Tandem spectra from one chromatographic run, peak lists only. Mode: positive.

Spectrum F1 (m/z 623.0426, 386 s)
289.9452/514; 331.9539/809; 333.9507/419;
393.9726/1268; 413.9729/1400; 415.9738/1297;
455.9886/1559; 475.9945/1765; 477.9902/3237;
540.0045/8919; 541.0100/974; 558.0175/3186;
623.0341/10000

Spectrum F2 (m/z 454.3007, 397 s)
85.1018/470; 95.0844/642; 109.1005/653;
155.0069/636; 173.0186/401; 223.0979/355;
271.1245/338; 282.2813/2126; 313.2739/10000;
314.2765/1438; 451.3050/481

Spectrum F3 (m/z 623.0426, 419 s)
269.9387/607; 289.9415/665; 331.9546/1167;
351.9581/925; 373.9675/607; 393.9717/2395;
413.9773/953; 415.9696/886; 455.9871/1825;
475.9940/2076; 477.9888/4364; 540.0067/10000;
541.0061/1330; 558.0165/3498

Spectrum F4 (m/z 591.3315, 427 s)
80.9494/638; 97.0651/882; 113.0596/743;
123.0421/1741; 123.0812/876; 137.0572/1677;
142.9373/598; 177.0897/720; 177.1283/604;
179.0704/830; 180.1014/7080; 181.0832/812;
181.1073/807; 195.0976/807; 197.0810/870;
209.0803/580; 237.1099/1335; 251.0854/934;
263.1641/557; 277.1420/934; 283.1516/632;
293.1682/627; 295.1167/905; 296.9593/592;
299.1370/10000; 300.1402/1405; 301.1535/9438;
302.1577/1572; 305.1839/952; 309.1570/754;
343.2222/1602; 344.2250/662; 365.1388/557;
405.1972/807; 459.2191/575; 589.2965/644

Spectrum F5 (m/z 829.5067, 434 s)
179.1052/8047; 209.0776/8505; 211.0900/10000

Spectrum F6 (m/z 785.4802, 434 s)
137.0602/8940; 153.0579/6705; 181.0824/10000;
352.1805/6940

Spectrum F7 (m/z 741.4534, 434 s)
82.9430/7806; 279.1168/10000

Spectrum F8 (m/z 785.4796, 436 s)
123.0380/5828; 165.0893/10000; 197.0772/7876

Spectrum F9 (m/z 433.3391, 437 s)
67.0528/377; 95.0863/352; 97.0999/395;
105.0709/474; 107.0865/765; 108.0894/395;
109.1034/947; 113.0620/856; 121.0973/352;
123.0410/601; 123.1178/449; 145.1003/589;
147.1166/2520; 149.1310/571; 151.0730/382;
159.1195/783; 161.1302/777; 163.1474/419;
173.1339/923; 175.1568/401; 176.1499/346;
179.1101/346; 203.1832/370; 213.1637/516;
227.1797/407; 253.1973/729; 255.2093/10000;
256.2157/1196; 271.2002/862; 272.2123/431;
273.2211/8413; 274.2262/2477; 357.2689/558;
415.3192/2070; 416.3237/723

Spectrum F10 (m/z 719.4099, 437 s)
103.0380/10000; 131.0679/2887; 247.2062/3083;
251.0601/2254; 291.2357/3558; 555.7290/2292

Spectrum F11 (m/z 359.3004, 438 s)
67.0539/890; 79.0536/1702; 81.0696/4353;
91.0542/1479; 93.0704/6787; 94.0737/812;
95.0851/5830; 97.1004/1412; 105.0685/2408;
107.0853/5908; 109.1015/6479; 110.1040/928;
111.0812/977; 119.0852/1499; 121.0995/7832;
123.1150/638; 133.0976/1199; 135.0809/1440;
135.1167/10000; 136.1197/1818; 139.0751/667;
147.1173/2224; 149.1326/4700; 151.1101/900;
160.1211/667; 161.1323/1837; 162.1341/900;
163.1107/1228; 163.1468/1324; 173.1339/657;
175.1485/638; 177.1632/938; 217.1911/1760;
221.1503/677; 249.1847/1025; 323.2738/648

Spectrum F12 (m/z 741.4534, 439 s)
123.0394/10000; 198.1082/3930; 323.1362/3410

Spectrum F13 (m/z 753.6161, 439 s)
149.1320/562; 151.1090/356; 163.1508/507;
169.1223/593; 177.1626/670; 181.1204/460;
191.1805/468; 195.1349/872; 203.1771/417;
209.1539/1053; 223.1695/555; 235.1681/505;
245.2252/385; 249.1839/681; 263.2020/611;
323.2721/512; 341.2818/1915; 342.2860/586;
359.2941/10000; 360.2955/2795

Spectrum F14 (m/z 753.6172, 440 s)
81.0714/352; 109.1023/329; 123.1155/323;
135.1168/830; 149.1322/1036; 151.1122/310;
151.1464/418; 163.1492/494; 169.1206/326;
177.1632/409; 187.1446/307; 191.1795/443;
195.1376/1115; 203.1793/554; 205.1571/428;
219.1752/364; 231.2136/352; 235.1658/485;
237.1801/364; 245.2269/592; 249.1851/807;
263.2010/529; 323.2699/1134; 341.2844/1324;
342.2862/652; 359.2943/10000; 360.2968/3313;
361.2973/409

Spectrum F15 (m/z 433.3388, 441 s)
85.0645/364; 95.0853/498; 113.0595/456;
121.1013/513; 133.1011/547; 135.1175/613;
145.0993/487; 147.1157/1483; 159.1163/869;
161.1317/1974; 162.1347/349; 173.1321/914;
175.1465/444; 199.1479/373; 255.2109/10000;
256.2136/2456; 273.2213/5088; 274.2250/1334;
415.3210/996

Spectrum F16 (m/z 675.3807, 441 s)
87.0416/6091; 123.0404/10000; 179.1111/6472;
216.9209/5710; 673.3545/5617

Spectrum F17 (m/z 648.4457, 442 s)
103.0390/10000; 119.0839/4026; 123.0428/4741;
135.0800/4805; 179.1061/5391; 223.0961/4417;
247.2047/5781; 291.2339/6104; 327.1447/3701

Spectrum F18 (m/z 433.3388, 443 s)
105.0692/468; 107.0835/486; 119.0852/325;
121.1008/312; 135.1153/412; 145.1014/406;
147.1149/1210; 159.1163/681; 161.1326/2019;
173.1304/735; 199.1472/317; 255.2111/10000;
256.2130/1676; 273.2214/5405; 274.2257/1098;
275.2277/329; 357.2794/303; 415.3192/1213

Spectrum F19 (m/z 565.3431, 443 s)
90.9774/441; 123.0406/645; 165.0860/447;
210.0510/364; 211.1013/454; 226.9505/613;
237.1110/396; 507.3294/1157; 562.4144/652;
565.3347/10000

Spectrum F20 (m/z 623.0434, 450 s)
323.2524/617; 331.9575/723; 393.9728/2363;
413.9768/798; 415.9719/986; 416.9736/506;
455.9840/2152; 457.9845/488; 475.9907/1568;
477.9891/4630; 540.0070/10000; 541.0088/1030;
558.0156/2903

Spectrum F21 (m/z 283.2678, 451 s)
67.0542/3489; 69.0695/6978; 70.0726/570;
71.0859/1825; 73.0640/659; 77.0394/1921;
79.0543/5864; 80.0581/734; 81.0697/7354;
83.0493/2869; 83.0855/6318; 85.1004/622;
91.0537/2671; 93.0694/10000; 94.0748/815;
95.0489/622; 95.0847/8657; 97.0645/5220;
97.1016/4778; 105.0444/767; 105.0697/1672;
107.0851/8784; 109.1010/2395; 111.0800/2223;
111.1168/950; 121.1009/4529; 123.1160/1099;
125.0961/808; 135.1160/3955; 139.1107/1162;
149.1327/2175; 153.1260/838; 163.1485/1203;
167.1415/682; 177.1642/1002; 181.1566/615

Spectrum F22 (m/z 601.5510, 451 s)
83.0852/623; 85.1012/604; 95.0854/742;
97.1006/844; 109.1005/725; 111.1165/581;
115.0760/640; 121.1010/842; 123.1168/579;
125.0954/1383; 135.1156/1170; 137.1312/532;
139.1122/1361; 143.1061/809; 149.1324/1769;
151.1472/548; 153.1270/1327; 157.1221/799;
163.1477/1460; 167.1423/1364; 171.1384/858;
177.1630/1038; 181.1571/1473; 185.1519/826;
191.1791/937; 195.1745/1032; 199.1702/767;
209.1885/812; 213.1829/1041; 227.2008/712;
247.2418/6113; 248.2446/1138; 265.2525/10000;
266.2548/1769; 283.2628/7896; 284.2662/1553

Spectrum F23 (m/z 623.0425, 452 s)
323.2553/10000; 324.2587/1630

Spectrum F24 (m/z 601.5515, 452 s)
71.0851/1061; 81.0700/682; 83.0850/762;
95.0859/775; 97.0641/1248; 97.1001/1033;
109.1006/950; 111.1162/1068; 115.0747/691;
121.1005/1461; 125.0955/1614; 129.0902/701;
135.1161/2227; 139.1113/2622; 143.1062/1086;
149.1328/1764; 153.1267/2189; 157.1219/1476;
163.1472/1864; 167.1443/1807; 171.1374/1278;
177.1634/1294; 181.1574/1416; 185.1513/863;
191.1775/1045; 195.1743/1157; 199.1709/1134;
209.1894/1443; 213.1831/873; 227.2006/694;
247.2413/7378; 248.2440/1203; 265.2521/10000;
266.2546/2417; 283.2625/9883; 284.2668/1816

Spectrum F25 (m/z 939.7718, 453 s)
339.2192/441; 345.2358/3152; 357.2274/790;
639.4882/10000; 640.4886/2491; 641.4922/1501

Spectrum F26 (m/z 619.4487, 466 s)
186.9649/332; 289.9436/428; 291.9376/396;
331.9514/800; 333.9466/423; 351.9594/904;
353.9485/364; 354.9352/302; 373.9603/452;
391.9762/500; 393.9692/2054; 395.9716/476;
413.9775/955; 415.9725/1099; 455.9845/1832;
475.9912/1287; 477.9876/4170; 478.9816/374;
494.0063/334; 540.0070/10000; 541.0099/1533;
558.0139/3518; 559.0233/356

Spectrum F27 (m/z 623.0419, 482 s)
269.9357/612; 289.9441/587; 331.9514/777;
351.9595/421; 373.9633/433; 393.9703/1942;
395.9617/431; 413.9744/907; 415.9711/789;
455.9936/1161; 475.9897/1431; 477.9886/3757;
540.0064/9083; 541.0113/939; 558.0202/2228;
623.0327/10000

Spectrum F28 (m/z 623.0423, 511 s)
186.9642/501; 289.9407/561; 331.9559/815;
333.9541/588; 351.9622/684; 393.9691/1538;
413.9734/1008; 415.9733/1883; 455.9855/2043;
457.9869/554; 475.9941/1660; 477.9901/3355;
478.9905/537; 540.0051/10000; 541.0074/1038;
558.0181/4179; 559.0303/544; 602.0248/524

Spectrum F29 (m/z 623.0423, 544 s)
125.9905/1055; 289.9382/735; 329.9601/478;
331.9573/779; 351.9626/1379; 353.9534/538;
393.9702/1423; 413.9761/1395; 415.9683/1561;
455.9921/1718; 457.9796/1086; 475.9912/1664;
477.9833/3870; 479.0046/680; 540.0051/10000;
541.0036/1004; 558.0172/4690; 559.0135/486;
602.0334/632

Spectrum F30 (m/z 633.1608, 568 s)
115.0785/2749; 123.0406/10000; 123.1163/3269;
137.0547/4881; 178.0932/2749; 193.0843/4075;
195.1013/3174; 197.0789/4832; 226.9506/5922;
238.1140/2843; 317.1753/3837; 405.2238/3080;
630.4957/2938

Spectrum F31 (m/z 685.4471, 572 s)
123.0423/10000; 123.0792/3062; 125.0212/3163;
137.0551/5867; 177.0881/3266; 195.0997/4542;
209.0778/8827; 211.0918/3010; 216.9271/4641;
223.0913/2909; 226.9494/8927; 237.1042/5153;
250.1866/2909; 251.1259/5202; 271.9719/3520;
311.1444/3980; 323.1476/4133; 339.1432/3419;
341.1144/3419; 345.1329/3062; 369.1493/3010;
483.3602/3419; 683.6284/3367

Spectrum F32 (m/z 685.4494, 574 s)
123.0398/5372; 137.0567/4924; 151.0742/3482;
169.0431/3034; 181.0798/3034; 195.1037/3482;
196.0682/3532; 207.0998/3134; 211.0986/3980;
216.9234/5620; 226.9521/3432; 237.1062/10000;
267.1216/6068; 277.1422/2934; 295.0898/3234;
295.1523/3632; 343.8777/3184; 385.1783/3730;
443.3570/2934; 451.2385/3084; 497.2738/3482;
683.3538/3034

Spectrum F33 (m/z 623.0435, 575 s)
123.0393/513; 125.0188/411; 216.9196/596;
329.9563/507; 331.9544/1004; 351.9633/472;
353.9556/497; 373.9615/571; 393.9723/1488;
413.9771/883; 415.9732/1043; 455.9859/1144;
457.9832/772; 475.9881/1588; 477.9866/3867;
540.0040/10000; 541.0007/790; 558.0174/3516

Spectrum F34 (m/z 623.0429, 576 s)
123.0417/837; 179.0655/597; 197.0797/476;
216.9234/523; 223.0938/565; 226.9482/514;
237.1102/462; 269.9344/625; 287.9440/518;
289.9466/1050; 331.9559/791; 353.9525/777;
354.9355/495; 393.9676/1495; 394.9780/472;
413.9762/1207; 415.9763/1962; 455.9884/1804;
457.9819/661; 475.9989/2086; 477.9891/3686;
478.9953/532; 540.0068/10000; 541.0084/861;
558.0155/2401; 619.3942/694

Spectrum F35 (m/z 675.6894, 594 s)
83.0850/474; 95.0852/629; 97.1016/613;
109.1012/353; 111.1156/487; 121.0999/463;
123.0396/533; 123.1180/303; 125.0955/321;
128.1047/442; 135.1142/388; 137.0566/511;
142.1223/439; 149.1329/664; 181.1567/345;
184.1716/319; 200.9517/541; 226.2130/324;
268.2591/345; 303.3032/1705; 304.3062/428;
321.3135/2720; 322.3228/674; 337.1264/407;
338.3407/10000; 339.3454/2351; 340.3453/391

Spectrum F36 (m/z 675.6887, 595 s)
83.0845/562; 95.0846/402; 97.1007/541;
111.1154/410; 114.0911/607; 121.1011/439;
125.1304/302; 128.1059/378; 135.1167/572;
142.1206/480; 149.1316/435; 156.1376/477;
167.1428/385; 177.1645/332; 181.1561/334;
184.1695/349; 226.2165/308; 240.2339/306;
303.3047/1407; 304.3059/320; 321.3143/2983;
322.3187/876; 338.3407/10000; 339.3446/2371

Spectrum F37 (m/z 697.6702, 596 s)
90.9757/582; 123.0414/696; 124.0430/388;
137.0572/555; 177.0836/482; 191.0664/515;
197.0794/589; 200.9531/756; 211.1301/435;
216.9239/502; 218.9175/555; 226.9538/1533;
233.1101/402; 242.8454/602; 251.1225/555;
253.1074/776; 263.1243/696; 277.1517/596;
293.1363/884; 295.1586/643; 309.1833/502;
310.1705/502; 311.1456/428; 323.1427/729;
360.3228/10000; 361.3292/2183; 362.3217/542;
369.7984/388; 415.2324/388; 637.3812/449;
694.4285/482

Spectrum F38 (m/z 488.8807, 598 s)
82.9459/1574; 90.9761/3224; 137.0589/1853;
148.9377/1599; 158.9626/2259; 179.0668/2818;
184.8897/1879; 193.0856/2411; 197.0785/1803;
209.0755/1446; 216.9214/10000; 221.1102/1650;
226.9488/5610; 237.1098/1980; 242.8448/1803;
310.8396/1701; 327.1391/2106; 375.2213/1446;
389.2660/1929; 431.2984/1472; 431.3483/1650;
486.2691/3528; 486.3988/5481

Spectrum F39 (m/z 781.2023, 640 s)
177.0918/2873; 181.0814/3857; 197.0789/3542;
200.9493/5786; 209.0790/5708; 216.9202/9448;
223.0928/2794; 226.9501/10000; 237.1036/3307;
251.1292/2992; 253.1079/2440; 295.1504/2321;
336.9231/2440; 345.1546/2755; 355.0780/4841;
371.0148/2479; 381.1904/3031; 393.2425/3701;
401.1898/3227; 425.1780/2794; 437.1884/3346;
439.2268/2401; 481.2408/3307; 493.2013/2873;
717.5029/2321; 754.8777/2440; 779.4156/5272

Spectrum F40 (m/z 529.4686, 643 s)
80.9481/3656; 90.9739/6423; 123.0407/10000;
158.9655/6459; 166.0569/2479; 179.1139/2358;
190.9212/2479; 195.0971/3535; 197.0794/6707;
200.9483/6502; 209.0766/3901; 216.9209/2520;
226.9533/5975; 231.0611/3211; 237.1155/2885;
253.0997/2317; 279.1205/2724; 527.4465/3496

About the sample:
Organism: Homo sapiens
Acquired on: maXis
Run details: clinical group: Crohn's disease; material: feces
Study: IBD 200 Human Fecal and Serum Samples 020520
